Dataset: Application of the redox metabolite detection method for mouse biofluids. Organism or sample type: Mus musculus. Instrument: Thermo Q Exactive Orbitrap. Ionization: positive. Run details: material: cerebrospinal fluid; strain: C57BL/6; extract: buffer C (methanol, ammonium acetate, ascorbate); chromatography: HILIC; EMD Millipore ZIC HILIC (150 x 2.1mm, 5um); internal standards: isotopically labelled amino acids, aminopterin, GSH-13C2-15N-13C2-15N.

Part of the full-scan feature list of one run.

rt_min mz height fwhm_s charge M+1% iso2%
18.91 139.050 4.6e4 6 - - -
18.91 220.177 2.8e4 119 - - -
18.91 142.948 2.2e4 9 - - -
18.91 116.071 2.0e4 33 - - -
18.91 161.132 1.9e4 20 - - -
18.91 121.101 1.8e4 20 - - -
18.91 127.123 1.8e4 6 - - -
18.94 260.912 2.6e4 66 - - -
18.94 298.922 2.2e4 39 - - -
18.94 312.228 1.5e4 9 - - -
18.96 139.018 7.1e4 26 - - -
18.96 300.897 2.8e4 66 - - -
18.96 164.930 2.3e4 74 - - -
18.96 201.160 2.1e4 23 - - -
18.96 339.131 2.0e4 11 - - -
18.96 155.070 1.7e4 14 - - -
18.96 476.198 1.6e4 35 - - -
18.96 405.300 1.5e4 17 - - -
18.99 242.914 6.8e4 24 - - -
18.99 119.040 6.7e4 116 - - -
18.99 202.933 2.7e4 23 - - -
18.99 422.838 2.5e4 18 - - -
18.99 145.019 2.3e4 21 - - -
18.99 136.076 2.2e4 9 - - -
18.99 448.290 2.0e4 12 - - -
18.99 499.204 1.9e4 33 - - -
18.99 116.053 1.8e4 18 - - -
18.99 278.268 1.8e4 12 - - -
18.99 133.101 1.4e4 9 - - -
19.01 362.897 7.8e4 33 - - -
19.01 322.879 3.9e4 17 - - -
19.01 240.930 3.8e4 20 - - -
19.01 284.920 3.6e4 24 - - -
19.01 366.869 2.5e4 18 - - -
19.01 79.021 2.4e4 24 - - -
19.01 203.143 1.8e4 32 - - -
19.01 175.132 1.7e4 26 - - -
19.01 152.071 1.7e4 9 - - -
19.01 159.157 1.7e4 17 - - -
19.04 226.936 9.8e4 24 - - -
19.04 158.165 7.2e4 128 - - -
19.04 250.891 3.5e4 20 - - -
19.04 188.941 3.5e4 14 - - -
19.04 157.122 3.3e4 329 - - -
19.04 388.851 2.4e4 12 - - -
19.04 472.833 2.1e4 11 - - -
19.04 371.315 1.7e4 24 - - -
19.04 309.227 1.4e4 11 - - -
19.06 268.893 9.7e4 26 - - -
19.06 292.908 8.4e4 17 - - -
19.06 374.857 7.0e4 18 - - -
19.06 306.902 3.3e4 6 - - -
19.06 346.894 3.0e4 6 - - -
19.06 290.884 2.9e4 17 - - -
19.06 332.162 2.7e4 35 - - -
19.06 211.169 2.6e4 51 - - -
19.06 280.162 2.4e4 38 - - -
19.06 160.120 2.4e4 36 - - -
19.06 288.195 1.8e4 21 - - -
19.09 414.850 8.3e4 12 - - -
19.09 557.246 6.1e4 33 - - -
19.09 214.032 4.9e4 68 - - -
19.09 586.785 4.1e4 26 - - -
19.09 464.843 4.1e4 14 - - -
19.09 358.879 4.0e4 12 - - -
19.09 398.872 4.0e4 18 - - -
19.09 454.842 3.9e4 12 - - -
19.09 127.112 2.9e4 204 - - -
19.09 478.838 2.6e4 6 - - -
19.09 252.123 2.5e4 97 - - -
19.09 173.117 2.1e4 27 - - -
19.09 396.848 1.8e4 8 - - -
19.11 250.051 9.1e4 21 - - -
19.11 546.793 7.2e4 12 - - -
19.11 378.877 5.0e4 42 - - -
19.11 652.757 4.8e4 14 - - -
19.11 139.050 4.3e4 12 - - -
19.11 332.900 3.0e4 18 - - -
19.11 457.157 2.8e4 198 - - -
19.11 676.769 2.6e4 14 - - -
19.11 412.866 2.5e4 9 - - -
19.11 200.201 1.5e4 11 - - -
19.14 444.851 3.7e4 20 - - -
19.14 570.807 2.9e4 12 - - -
19.14 196.133 2.2e4 50 - - -
19.14 137.096 1.7e4 21 - - -
19.16 352.899 5.5e4 11 - - -
19.16 584.798 5.3e4 12 - - -
19.16 484.843 5.2e4 68 - - -
19.16 590.807 3.6e4 27 - - -
19.16 139.086 2.0e4 21 - - -
19.16 88.112 1.7e4 12 - - -
19.19 418.871 4.7e4 68 - - -
19.19 498.830 4.0e4 23 - - -
19.19 604.794 3.7e4 17 - - -
19.19 626.788 3.3e4 17 - - -
19.19 524.836 3.1e4 38 - - -
19.19 690.762 2.8e4 15 - - -
19.21 531.815 5.1e4 33 - - -
19.21 551.812 4.8e4 14 - - -
19.21 166.107 4.2e4 134 - - -
19.21 123.080 2.5e4 139 - - -
19.21 785.733 2.4e4 8 - - -
19.24 317.191 2.7e4 23 - - -
19.29 128.944 9.7e4 38 - - -
19.29 139.050 4.5e4 15 - - -
19.29 220.182 3.2e4 86 - - -
19.29 172.097 3.1e4 18 - - -
19.29 129.091 2.3e4 60 - - -
19.29 416.373 2.3e4 9 - - -
19.29 79.021 2.2e4 8 - - -
19.31 74.098 4.5e4 24 - - -
19.31 647.781 3.3e4 36 - - -
19.31 164.136 3.2e4 14 - - -
19.31 185.153 3.0e4 53 - - -
19.31 235.080 2.6e4 39 - - -
19.31 251.070 2.3e4 107 - - -
19.34 837.727 8.1e4 50 - - -
19.34 857.736 3.5e4 11 - - -
19.34 136.076 2.5e4 15 - - -
19.34 236.112 2.3e4 11 - - -
19.36 169.086 2.7e4 211 - - -
19.36 195.138 2.2e4 14 - - -
19.39 273.167 6.9e4 56 - - -
19.39 252.025 4.4e4 45 - - -
19.39 256.059 3.4e4 56 - - -
19.41 128.994 8.3e4 11 - - -
19.41 166.975 7.1e4 53 - - -
19.41 348.989 4.5e4 30 - - -
19.41 128.940 3.6e4 9 - - -
19.41 160.120 2.5e4 17 - - -
19.44 791.792 9.2e4 48 - - -
19.44 477.846 6.0e4 38 - - -
19.44 917.765 5.4e4 47 - - -
19.44 674.837 4.5e4 23 - - -
19.44 806.728 4.0e4 47 - - -
19.44 868.729 3.1e4 24 - - -
19.44 719.302 3.0e4 12 - - -
19.44 164.128 2.6e4 12 - - -
19.44 163.112 2.4e4 12 - - -
19.46 954.683 7.6e4 45 - - -
19.46 168.953 3.1e4 14 - - -
19.49 519.839 9.6e4 35 - - -
19.49 572.804 5.9e4 9 - - -
19.49 122.006 2.8e4 21 - - -
19.51 286.928 1.0e5 74 - - -
19.51 678.768 8.8e4 48 - - -
19.51 413.859 5.2e4 44 - - -
19.51 731.756 5.2e4 33 - - -
19.51 921.710 3.9e4 26 - - -
19.51 943.688 3.8e4 26 - - -
19.51 668.293 2.5e4 30 - - -
19.54 466.841 1.1e5 41 - - -
19.54 342.885 1.1e5 30 - - -
19.54 553.814 9.7e4 38 - - -
19.54 696.819 8.9e4 42 - - -
19.54 539.846 8.6e4 36 - - -
19.54 128.942 8.3e4 8 - - -
19.54 950.737 5.8e4 29 - - -
19.54 170.950 5.7e4 33 - - -
19.54 606.293 3.8e4 50 - - -
19.54 814.276 3.5e4 26 - - -
19.54 185.115 3.2e4 29 - - -
19.54 111.117 2.8e4 45 - - -
19.54 299.182 2.8e4 38 - - -
19.54 178.122 2.6e4 15 - - -
19.54 876.275 2.2e4 12 - - -
19.54 128.975 2.0e4 15 - - -
19.56 802.783 1.0e5 53 - - -
19.56 550.837 1.0e5 45 - - -
19.56 870.702 9.9e4 48 - - -
19.56 762.764 8.9e4 30 - - -
19.56 484.895 7.3e4 77 - - -
19.56 234.928 6.7e4 29 - - -
19.56 659.776 6.4e4 41 - - -
19.56 846.745 5.8e4 26 - - -
19.56 425.867 5.2e4 38 - - -
19.56 939.746 5.0e4 41 - - -
19.56 274.924 4.8e4 15 - - -
19.56 128.937 4.2e4 18 - - -
19.56 571.849 4.1e4 33 - - -
19.56 761.293 3.8e4 32 - - -
19.56 694.845 3.8e4 36 - - -
19.56 845.274 3.7e4 14 - - -
19.56 542.320 3.7e4 14 - - -
19.56 930.728 3.7e4 15 - - -
19.56 150.027 3.6e4 14 - - -
19.56 84.964 3.6e4 20 - - -
19.56 253.179 3.5e4 143 - - -
19.56 123.080 3.2e4 17 - - -
19.56 551.813 3.0e4 6 - - -
19.56 296.051 3.0e4 29 - - -
19.56 584.312 2.8e4 14 - - -
19.56 112.076 2.8e4 15 - - -
19.56 638.795 2.6e4 14 - - -
19.59 718.801 1.2e5 36 - - -
19.59 749.801 1.0e5 42 - - -
19.59 866.757 8.4e4 33 - - -
19.59 886.765 7.9e4 45 - - -
19.59 448.850 7.4e4 24 - - -
